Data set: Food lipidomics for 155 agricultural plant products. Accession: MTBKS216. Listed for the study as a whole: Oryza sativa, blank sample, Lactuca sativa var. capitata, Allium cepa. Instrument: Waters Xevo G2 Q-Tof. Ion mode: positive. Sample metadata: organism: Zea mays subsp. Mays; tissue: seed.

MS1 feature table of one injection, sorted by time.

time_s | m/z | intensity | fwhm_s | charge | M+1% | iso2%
802 | 246.1723 | 1.3e3 | 4 | - | - | -
802 | 204.1249 | 8.1e2 | 5 | - | - | -
802 | 255.1245 | 5.8e2 | 4 | - | - | -
802 | 113.0624 | 5.5e2 | 6 | - | - | -
802 | 244.1556 | 1.0e3 | 11 | - | - | -
802 | 272.1503 | 7.1e2 | 6 | - | - | -
802 | 274.1683 | 6.9e2 | 3 | - | - | -
802 | 193.1203 | 5.5e2 | 4 | - | - | -
803 | 276.1813 | 5.6e2 | 7 | - | - | -
803 | 199.1003 | 5.9e2 | 4 | - | - | -
803 | 213.1462 | 5.7e2 | 7 | - | - | -
804 | 228.1954 | 8.4e2 | 3 | - | - | -
804 | 197.1199 | 9.4e2 | 4 | - | - | -
805 | 167.1042 | 1.2e3 | 5 | - | - | -
805 | 267.1567 | 8.8e2 | 4 | - | - | -
805 | 318.1918 | 7.7e2 | 7 | - | - | -
805 | 179.1073 | 5.4e2 | 16 | - | - | -
805 | 167.1081 | 1.2e3 | 20 | - | - | -
805 | 207.1375 | 6.3e2 | 2 | - | - | -
805 | 281.1403 | 6.1e2 | 4 | - | - | -
807 | 243.1253 | 6.1e2 | 3 | - | - | -
808 | 267.1227 | 7.6e2 | 7 | - | - | -
808 | 215.1259 | 6.5e2 | 4 | - | - | -
809 | 188.9603 | 1.4e3 | 7 | - | - | -
809 | 185.1173 | 1.3e3 | 30 | - | - | -
809 | 119.0894 | 1.0e3 | 16 | - | - | -
809 | 255.1619 | 1.6e3 | 6 | - | - | -
809 | 228.1989 | 1.3e3 | 5 | - | - | -
809 | 283.1527 | 6.5e2 | 8 | - | - | -
809 | 251.1291 | 6.4e2 | 5 | - | - | -
810 | 171.1505 | 1.2e3 | 10 | - | - | -
810 | 139.0504 | 9.1e2 | 8 | - | - | -
810 | 251.1826 | 8.0e2 | 14 | - | - | -
810 | 304.1730 | 7.2e2 | 7 | - | - | -
810 | 139.0758 | 9.0e2 | 14 | - | - | -
810 | 213.1499 | 8.3e2 | 4 | - | - | -
811 | 272.1877 | 6.8e2 | 4 | - | - | -
811 | 199.0969 | 6.5e2 | 8 | - | - | -
811 | 269.1767 | 7.9e2 | 6 | - | - | -
812 | 211.0999 | 7.8e2 | 5 | - | - | -
812 | 171.1001 | 6.2e2 | 7 | - | - | -
812 | 129.0992 | 7.0e2 | 3 | - | - | -
812 | 209.1603 | 6.1e2 | 3 | - | - | -
813 | 155.1090 | 1.4e3 | 3 | - | - | -
813 | 188.9576 | 1.4e3 | 10 | - | - | -
813 | 228.1953 | 9.7e2 | 6 | - | - | -
813 | 147.9844 | 6.1e2 | 6 | - | - | -
813 | 215.1701 | 6.1e2 | 3 | - | - | -
813 | 259.1572 | 5.7e2 | 4 | - | - | -
813 | 253.1803 | 7.5e2 | 5 | - | - | -
813 | 171.1353 | 7.1e2 | 6 | - | - | -
814 | 223.1343 | 1.2e3 | 3 | - | - | -
814 | 129.1022 | 8.1e2 | 21 | - | - | -
814 | 287.1604 | 7.1e2 | 4 | - | - | -
814 | 195.0994 | 6.6e2 | 4 | - | - | -
814 | 251.1870 | 5.8e2 | 4 | - | - | -
814 | 243.1270 | 7.8e2 | 5 | - | - | -
814 | 195.1261 | 7.4e2 | 10 | - | - | -
814 | 181.1221 | 5.9e2 | 15 | - | - | -
814 | 185.0815 | 5.8e2 | 14 | - | - | -
815 | 145.9875 | 7.9e2 | 3 | - | - | -
815 | 137.0971 | 7.1e2 | 11 | - | - | -
815 | 123.0869 | 7.0e2 | 2 | - | - | -
816 | 234.1330 | 7.1e2 | 10 | - | - | -
817 | 201.1127 | 1.2e3 | 24 | - | - | -
817 | 239.1605 | 7.8e2 | 5 | - | - | -
817 | 115.0763 | 7.3e2 | 23 | - | - | -
817 | 243.1230 | 7.1e2 | 3 | - | - | -
817 | 188.9559 | 1.3e3 | 5 | - | - | -
817 | 267.1638 | 8.1e2 | 4 | - | - | -
817 | 187.0965 | 5.4e2 | 13 | - | - | -
818 | 262.1669 | 7.2e2 | 22 | - | - | -
818 | 227.1983 | 6.6e2 | 3 | - | - | -
819 | 228.1979 | 1.2e3 | 5 | - | - | -
819 | 171.1473 | 1.1e3 | 11 | - | - | -
819 | 245.1387 | 1.1e3 | 9 | - | - | -
819 | 145.9845 | 1.0e3 | 5 | - | - | -
819 | 274.1658 | 8.9e2 | 8 | - | - | -
819 | 165.0927 | 6.3e2 | 6 | - | - | -
819 | 129.0928 | 6.0e2 | 5 | - | - | -
820 | 209.1183 | 1.1e3 | 42 | - | - | -
820 | 195.1370 | 8.8e2 | 7 | - | - | -
820 | 255.1253 | 8.3e2 | 16 | - | - | -
821 | 187.1002 | 1.1e3 | 5 | - | - | -
821 | 267.1223 | 6.8e2 | 4 | - | - | -
821 | 225.1521 | 6.5e2 | 3 | - | - | -
821 | 259.1201 | 6.4e2 | 5 | - | - | -
822 | 269.1388 | 1.1e3 | 4 | - | - | -
822 | 246.1353 | 9.7e2 | 6 | - | - | -
822 | 141.0914 | 6.9e2 | 13 | - | - | -
822 | 304.1770 | 7.8e2 | 5 | - | - | -
822 | 251.1886 | 7.0e2 | 4 | - | - | -
822 | 318.1998 | 6.4e2 | 5 | - | - | -
823 | 255.1592 | 1.4e3 | 16 | - | - | -
823 | 190.9577 | 1.1e3 | 8 | - | - | -
823 | 179.1427 | 8.0e2 | 5 | - | - | -
823 | 279.1593 | 6.4e2 | 8 | - | - | -
824 | 211.0970 | 1.0e3 | 13 | - | - | -
824 | 171.1005 | 8.4e2 | 9 | - | - | -
824 | 245.1330 | 8.0e2 | 5 | - | - | -
824 | 151.0980 | 5.6e2 | 11 | - | - | -
824 | 228.1954 | 1.6e3 | 9 | - | - | -
824 | 225.1480 | 7.7e2 | 2 | - | - | -
824 | 227.1971 | 6.6e2 | 5 | - | - | -
824 | 285.1690 | 5.8e2 | 6 | - | - | -
825 | 229.1400 | 1.4e3 | 6 | - | - | -
825 | 171.1031 | 1.0e3 | 9 | - | - | -
825 | 243.1258 | 7.0e2 | 12 | - | - | -
825 | 229.1031 | 6.5e2 | 5 | - | - | -
825 | 170.1312 | 1.2e3 | 4 | - | - | -
825 | 157.0839 | 9.5e2 | 8 | - | - | -
825 | 173.0762 | 7.5e2 | 3 | - | - | -
825 | 283.1533 | 6.7e2 | 4 | - | - | -
825 | 302.2010 | 5.5e2 | 4 | - | - | -
826 | 244.1544 | 1.1e3 | 14 | - | - | -
826 | 167.1052 | 1.0e3 | 9 | - | - | -
826 | 269.1309 | 8.2e2 | 4 | - | - | -
826 | 256.1603 | 5.5e2 | 8 | - | - | -
826 | 139.0506 | 9.3e2 | 23 | - | - | -
826 | 293.1751 | 6.6e2 | 2 | - | - | -
826 | 184.1051 | 5.6e2 | 3 | - | - | -
827 | 171.1510 | 1.2e3 | 14 | - | - | -
827 | 253.1445 | 9.1e2 | 2 | - | - | -
827 | 245.1393 | 8.2e2 | 3 | - | - | -
827 | 239.1301 | 1.1e3 | 8 | - | - | -
827 | 197.1187 | 1.1e3 | 29 | - | - | -
827 | 211.0950 | 8.9e2 | 7 | - | - | -
827 | 195.1224 | 5.5e2 | 10 | - | - | -
828 | 225.1113 | 1.7e3 | 3 | - | - | -
828 | 272.1517 | 9.0e2 | 7 | - | - | -
828 | 243.1607 | 6.7e2 | 3 | - | - | -
828 | 251.1268 | 5.8e2 | 4 | - | - | -
828 | 246.1719 | 1.1e3 | 10 | - | - | -
828 | 197.1148 | 1.1e3 | 5 | - | - | -
829 | 145.9857 | 9.5e2 | 5 | - | - | -
829 | 169.1208 | 6.4e2 | 5 | - | - | -
829 | 113.0609 | 5.8e2 | 2 | - | - | -
830 | 228.1417 | 5.5e2 | 3 | - | - | -
830 | 244.1565 | 1.3e3 | 7 | - | - | -
830 | 237.1491 | 7.9e2 | 4 | - | - | -
830 | 213.1458 | 6.1e2 | 4 | - | - | -
830 | 265.1443 | 5.8e2 | 5 | - | - | -
830 | 229.1462 | 1.2e3 | 3 | - | - | -
830 | 188.9567 | 1.1e3 | 3 | - | - | -
830 | 213.1102 | 1.0e3 | 5 | - | - | -
830 | 211.1015 | 7.5e2 | 5 | - | - | -
831 | 241.1481 | 6.8e2 | 3 | - | - | -
831 | 255.1958 | 6.0e2 | 4 | - | - | -
831 | 256.1565 | 6.0e2 | 4 | - | - | -
831 | 155.0748 | 5.7e2 | 3 | - | - | -
831 | 260.1525 | 1.1e3 | 6 | - | - | -
831 | 179.1088 | 9.9e2 | 2 | - | - | -
831 | 125.0626 | 5.6e2 | 7 | - | - | -
832 | 251.1861 | 9.9e2 | 9 | - | - | -
832 | 229.1088 | 6.2e2 | 3 | - | - | -
832 | 228.1980 | 1.3e3 | 6 | - | - | -
832 | 195.1362 | 1.3e3 | 3 | - | - | -
832 | 199.0974 | 9.1e2 | 10 | - | - | -
832 | 245.1363 | 8.6e2 | 4 | - | - | -
832 | 171.1017 | 7.4e2 | 3 | - | - | -
832 | 195.1030 | 7.4e2 | 2 | - | - | -
832 | 279.1568 | 6.1e2 | 4 | - | - | -
832 | 271.1554 | 7.2e2 | 22 | - | - | -
832 | 187.1298 | 6.4e2 | 4 | - | - | -
832 | 155.0703 | 5.7e2 | 2 | - | - | -
833 | 183.1032 | 2.1e3 | 13 | - | - | -
833 | 157.0867 | 9.5e2 | 3 | - | - | -
833 | 391.2883 | 5.5e2 | 1 | - | - | -
833 | 190.9566 | 1.6e3 | 2 | - | - | -
833 | 274.1658 | 7.8e2 | 5 | - | - | -
833 | 193.1220 | 6.2e2 | 4 | - | - | -
833 | 318.1944 | 6.0e2 | 5 | - | - | -
833 | 151.0983 | 5.9e2 | 3 | - | - | -
834 | 139.0533 | 6.8e2 | 2 | - | - | -
834 | 163.1307 | 6.6e2 | 1 | - | - | -
834 | 225.1149 | 8.0e2 | 5 | - | - | -
834 | 246.1650 | 7.8e2 | 4 | - | - | -
834 | 181.1243 | 7.6e2 | 4 | - | - | -
834 | 199.1339 | 6.9e2 | 2 | - | - | -
834 | 197.1535 | 6.5e2 | 3 | - | - | -
834 | 229.1434 | 1.4e3 | 10 | - | - | -
834 | 171.1496 | 9.6e2 | 11 | - | - | -
834 | 204.1193 | 8.4e2 | 2 | - | - | -
834 | 167.1111 | 7.9e2 | 3 | - | - | -
834 | 234.0520 | 7.5e2 | 1 | - | - | -
834 | 195.0992 | 7.2e2 | 3 | - | - | -
834 | 121.1016 | 6.7e2 | 2 | - | - | -
834 | 245.1316 | 5.7e2 | 2 | - | - | -
834 | 260.1491 | 1.4e3 | 29 | - | - | -
834 | 187.0957 | 1.2e3 | 2 | - | - | -
834 | 255.1577 | 1.2e3 | 11 | - | - | -
834 | 123.0786 | 8.7e2 | 3 | - | - | -
835 | 271.1529 | 8.7e2 | 4 | - | - | -
835 | 141.0914 | 8.0e2 | 4 | - | - | -
835 | 181.0910 | 6.0e2 | 1 | - | - | -
835 | 201.1112 | 1.1e3 | 1 | - | - | -
835 | 241.1430 | 8.9e2 | 7 | - | - | -
835 | 283.1554 | 6.9e2 | 6 | - | - | -
835 | 271.1916 | 5.7e2 | 2 | - | - | -
835 | 288.1814 | 6.6e2 | 2 | - | - | -
835 | 235.1313 | 6.2e2 | 1 | - | - | -
835 | 103.9558 | 1.8e3 | 8 | - | - | -
835 | 260.1512 | 1.3e3 | 2 | - | - | -
835 | 170.1294 | 1.2e3 | 1 | - | - | -
835 | 255.1561 | 1.1e3 | 2 | - | - | -
835 | 251.1839 | 1.0e3 | 2 | - | - | -
835 | 273.1626 | 7.2e2 | 2 | - | - | -
835 | 223.1338 | 5.9e2 | 2 | - | - | -
836 | 267.1509 | 1.2e3 | 6 | - | - | -
836 | 193.1258 | 8.5e2 | 4 | - | - | -
836 | 195.1384 | 6.3e2 | 2 | - | - | -
836 | 227.2027 | 6.0e2 | 3 | - | - | -
836 | 285.1705 | 6.7e2 | 5 | - | - | -
836 | 171.0998 | 6.6e2 | 4 | - | - | -
836 | 197.1465 | 5.5e2 | 5 | - | - | -
836 | 228.2022 | 9.6e2 | 2 | - | - | -
836 | 201.1152 | 7.9e2 | 4 | - | - | -
836 | 167.0718 | 5.7e2 | 2 | - | - | -
836 | 190.9593 | 1.5e3 | 35 | - | - | -
836 | 244.1551 | 8.4e2 | 2 | - | - | -
836 | 105.9545 | 8.4e2 | 2 | - | - | -
836 | 182.1913 | 6.2e2 | 2 | - | - | -
836 | 195.1238 | 6.0e2 | 2 | - | - | -
837 | 170.1310 | 1.3e3 | 3 | - | - | -
837 | 302.1951 | 1.0e3 | 2 | - | - | -
837 | 137.0985 | 5.9e2 | 4 | - | - | -
837 | 253.1792 | 1.0e3 | 2 | - | - | -
837 | 245.1388 | 7.8e2 | 2 | - | - | -
837 | 129.1043 | 6.7e2 | 3 | - | - | -
837 | 228.1948 | 1.2e3 | 4 | - | - | -
837 | 185.1172 | 9.0e2 | 11 | - | - | -
837 | 269.1375 | 8.8e2 | 4 | - | - | -
837 | 274.1687 | 8.4e2 | 2 | - | - | -
837 | 304.1753 | 6.2e2 | 3 | - | - | -
837 | 211.1727 | 5.6e2 | 1 | - | - | -
838 | 279.1611 | 8.7e2 | 3 | - | - | -
838 | 145.9826 | 9.2e2 | 1 | - | - | -
838 | 139.0755 | 7.8e2 | 3 | - | - | -
838 | 276.1484 | 6.0e2 | 2 | - | - | -
838 | 119.0867 | 5.5e2 | 2 | - | - | -
838 | 211.1322 | 1.5e3 | 2 | 1 | 17 | -
838 | 211.1000 | 8.3e2 | 4 | - | - | -
838 | 272.1559 | 7.1e2 | 2 | - | - | -
838 | 123.0814 | 1.4e3 | 17 | - | - | -
838 | 153.0916 | 8.9e2 | 4 | - | - | -
838 | 107.0813 | 8.1e2 | 2 | - | - | -
838 | 243.1217 | 6.6e2 | 3 | - | - | -
839 | 141.0882 | 7.0e2 | 2 | - | - | -
839 | 129.1006 | 6.7e2 | 3 | - | - | -
839 | 228.1993 | 1.4e3 | 4 | - | - | -
839 | 171.1013 | 6.4e2 | 2 | - | - | -
839 | 101.0605 | 6.4e2 | 3 | - | - | -
839 | 278.1548 | 5.8e2 | 2 | - | - | -
839 | 267.1547 | 1.0e3 | 5 | - | - | -
839 | 213.1487 | 1.0e3 | 5 | - | - | -
839 | 225.1511 | 7.2e2 | 5 | - | - | -
839 | 239.1575 | 7.1e2 | 2 | - | - | -
839 | 157.0896 | 6.9e2 | 3 | - | - | -
839 | 182.1892 | 6.7e2 | 3 | - | - | -
839 | 193.1490 | 6.2e2 | 1 | - | - | -
839 | 255.1943 | 5.8e2 | 8 | - | - | -
840 | 213.1127 | 1.5e3 | 10 | - | - | -
840 | 239.1263 | 9.5e2 | 2 | - | - | -
840 | 115.0749 | 8.6e2 | 2 | - | - | -
840 | 213.1441 | 5.9e2 | 2 | - | - | -
840 | 260.1509 | 1.5e3 | 3 | - | - | -
840 | 246.1698 | 8.8e2 | 6 | - | - | -
840 | 195.1023 | 8.6e2 | 5 | - | - | -
840 | 274.1649 | 7.6e2 | 5 | - | - | -
840 | 279.1572 | 6.3e2 | 3 | - | - | -
840 | 193.1188 | 5.6e2 | 2 | - | - | -
840 | 273.1336 | 5.6e2 | 2 | - | - | -
840 | 139.0510 | 1.1e3 | 4 | - | - | -
840 | 225.1137 | 9.0e2 | 10 | - | - | -
840 | 211.1725 | 5.5e2 | 2 | - | - | -
841 | 130.1626 | 6.4e2 | 4 | - | - | -
841 | 164.9583 | 6.4e2 | 2 | - | - | -
841 | 183.1027 | 1.9e3 | 9 | - | - | -
841 | 195.1314 | 9.7e2 | 3 | - | - | -
841 | 244.1560 | 1.2e3 | 4 | - | - | -
841 | 279.1653 | 1.0e3 | 2 | - | - | -
842 | 139.0789 | 7.1e2 | 2 | - | - | -
842 | 197.1566 | 7.8e2 | 2 | - | - | -
842 | 255.1211 | 7.8e2 | 3 | - | - | -
842 | 167.0711 | 7.3e2 | 4 | - | - | -
842 | 283.1588 | 6.2e2 | 3 | - | - | -
842 | 213.1478 | 8.9e2 | 5 | - | - | -
842 | 139.0753 | 8.2e2 | 2 | - | - | -
842 | 165.0896 | 6.1e2 | 2 | - | - | -
842 | 121.1045 | 6.0e2 | 3 | - | - | -
842 | 227.1960 | 5.7e2 | 2 | - | - | -
842 | 207.1510 | 7.3e2 | 2 | - | - | -
842 | 195.1396 | 7.1e2 | 4 | - | - | -
842 | 269.1372 | 6.0e2 | 2 | - | - | -
843 | 221.1208 | 1.3e3 | 2 | - | - | -
843 | 251.1879 | 9.4e2 | 2 | - | - | -
843 | 119.0899 | 9.0e2 | 7 | - | - | -
843 | 101.0597 | 8.8e2 | 1 | - | - | -
843 | 225.1104 | 7.2e2 | 3 | - | - | -
843 | 185.1203 | 6.2e2 | 2 | - | - | -
843 | 199.0975 | 6.1e2 | 4 | - | - | -
843 | 235.1367 | 5.5e2 | 3 | - | - | -
843 | 157.0867 | 1.6e3 | 3 | - | - | -
843 | 246.1722 | 1.1e3 | 3 | - | - | -
843 | 123.0792 | 9.5e2 | 3 | - | - | -
843 | 257.1387 | 9.2e2 | 2 | - | - | -
843 | 145.9871 | 6.3e2 | 2 | - | - | -
843 | 255.1988 | 6.1e2 | 4 | - | - | -
843 | 253.1452 | 1.1e3 | 4 | - | - | -
843 | 276.1785 | 6.9e2 | 2 | - | - | -
843 | 143.0709 | 5.6e2 | 5 | - | - | -
844 | 262.1635 | 1.0e3 | 8 | - | - | -
844 | 239.1290 | 9.0e2 | 4 | - | - | -
844 | 288.1830 | 7.3e2 | 3 | - | - | -
844 | 267.1578 | 7.2e2 | 2 | - | - | -
844 | 155.9755 | 6.7e2 | 2 | - | - | -
844 | 139.0477 | 6.0e2 | 2 | - | - | -
844 | 251.1666 | 5.6e2 | 2 | - | - | -
844 | 318.1947 | 1.2e3 | 3 | - | - | -
844 | 185.0839 | 9.1e2 | 1 | - | - | -
844 | 253.1813 | 7.2e2 | 11 | - | - | -
844 | 134.1199 | 6.7e2 | 1 | - | - | -
844 | 215.1324 | 7.4e2 | 2 | - | - | -
844 | 165.0936 | 5.7e2 | 2 | - | - | -
845 | 213.1153 | 1.1e3 | 4 | - | - | -
845 | 151.0987 | 7.1e2 | 3 | - | - | -
845 | 246.1317 | 6.3e2 | 3 | - | - | -
845 | 193.1257 | 7.8e2 | 3 | - | - | -
845 | 195.1249 | 7.6e2 | 5 | - | - | -
845 | 269.1349 | 8.5e2 | 6 | - | - | -
845 | 211.1012 | 8.0e2 | 2 | - | - | -
845 | 129.1042 | 7.5e2 | 6 | - | - | -
845 | 215.1268 | 7.4e2 | 3 | - | - | -
845 | 139.0774 | 6.0e2 | 3 | - | - | -
845 | 304.1773 | 5.9e2 | 3 | - | - | -
846 | 171.1507 | 1.2e3 | 8 | - | - | -
846 | 274.1625 | 8.9e2 | 5 | - | - | -
846 | 211.0947 | 7.3e2 | 3 | - | - | -
846 | 267.1240 | 5.5e2 | 3 | - | - | -
846 | 245.1397 | 1.1e3 | 2 | - | - | -
846 | 288.1794 | 1.1e3 | 3 | - | - | -
846 | 197.1516 | 5.5e2 | 2 | - | - | -
847 | 213.1116 | 1.2e3 | 3 | - | - | -
847 | 193.1441 | 5.8e2 | 3 | - | - | -
847 | 139.0541 | 5.8e2 | 2 | - | - | -
847 | 211.0987 | 7.5e2 | 2 | - | - | -
847 | 253.1422 | 7.3e2 | 2 | - | - | -
847 | 227.2072 | 6.3e2 | 2 | - | - | -
847 | 244.1554 | 1.1e3 | 3 | - | - | -
847 | 251.1850 | 1.0e3 | 4 | - | - | -
847 | 243.1221 | 8.6e2 | 5 | - | - | -
847 | 279.1511 | 7.9e2 | 2 | - | - | -
847 | 267.1181 | 7.2e2 | 4 | - | - | -
847 | 115.0739 | 6.5e2 | 4 | - | - | -
847 | 304.1709 | 7.5e2 | 3 | - | - | -
847 | 195.1404 | 7.3e2 | 2 | - | - | -
848 | 179.1123 | 7.3e2 | 1 | - | - | -
848 | 185.1189 | 9.1e2 | 3 | - | - | -
848 | 267.1558 | 8.0e2 | 2 | - | - | -
848 | 149.0235 | 6.1e2 | 2 | - | - | -
848 | 262.1655 | 7.4e2 | 4 | - | - | -
848 | 185.0814 | 6.6e2 | 5 | - | - | -
848 | 193.1219 | 7.8e2 | 3 | - | - | -
848 | 230.1418 | 6.2e2 | 2 | - | - | -
849 | 195.1037 | 9.1e2 | 1 | - | - | -
849 | 188.9583 | 1.6e3 | 18 | - | - | -
849 | 157.0865 | 9.9e2 | 4 | - | - | -
849 | 197.1190 | 9.8e2 | 5 | - | - | -
849 | 155.0692 | 8.1e2 | 2 | - | - | -
849 | 139.0785 | 7.1e2 | 4 | - | - | -
849 | 283.1535 | 5.9e2 | 5 | - | - | -
849 | 260.1508 | 1.2e3 | 7 | - | - | -
849 | 228.1938 | 1.0e3 | 2 | - | - | -
849 | 145.9860 | 9.3e2 | 1 | - | - | -
849 | 113.0609 | 5.5e2 | 3 | - | - | -
850 | 211.1342 | 2.0e3 | 15 | - | - | -
850 | 137.0954 | 7.6e2 | 2 | - | - | -
850 | 241.1758 | 5.7e2 | 2 | - | - | -
850 | 157.0826 | 7.3e2 | 2 | - | - | -
850 | 237.1487 | 6.0e2 | 3 | - | - | -
850 | 169.1234 | 5.8e2 | 4 | - | - | -
850 | 197.0016 | 6.4e2 | 2 | - | - | -
850 | 195.1380 | 7.6e2 | 4 | - | - | -
850 | 223.1375 | 6.5e2 | 3 | - | - | -
850 | 255.1254 | 6.4e2 | 8 | - | - | -
850 | 195.1022 | 5.5e2 | 3 | - | - | -
851 | 171.1002 | 8.8e2 | 3 | - | - | -
851 | 228.1345 | 5.9e2 | 3 | - | - | -
851 | 218.1412 | 5.7e2 | 1 | - | - | -
851 | 244.1523 | 1.2e3 | 2 | - | - | -
851 | 302.1556 | 7.9e2 | 3 | - | - | -
851 | 271.1591 | 7.7e2 | 2 | - | - | -
851 | 211.1746 | 6.8e2 | 2 | - | - | -
851 | 276.1446 | 6.3e2 | 4 | - | - | -
851 | 279.1569 | 9.7e2 | 3 | - | - | -
851 | 193.1278 | 8.5e2 | 3 | - | - | -
851 | 239.1676 | 6.0e2 | 4 | - | - | -
851 | 248.1481 | 7.1e2 | 2 | - | - | -
852 | 199.0992 | 7.5e2 | 1 | - | - | -
852 | 182.1928 | 6.0e2 | 2 | - | - | -
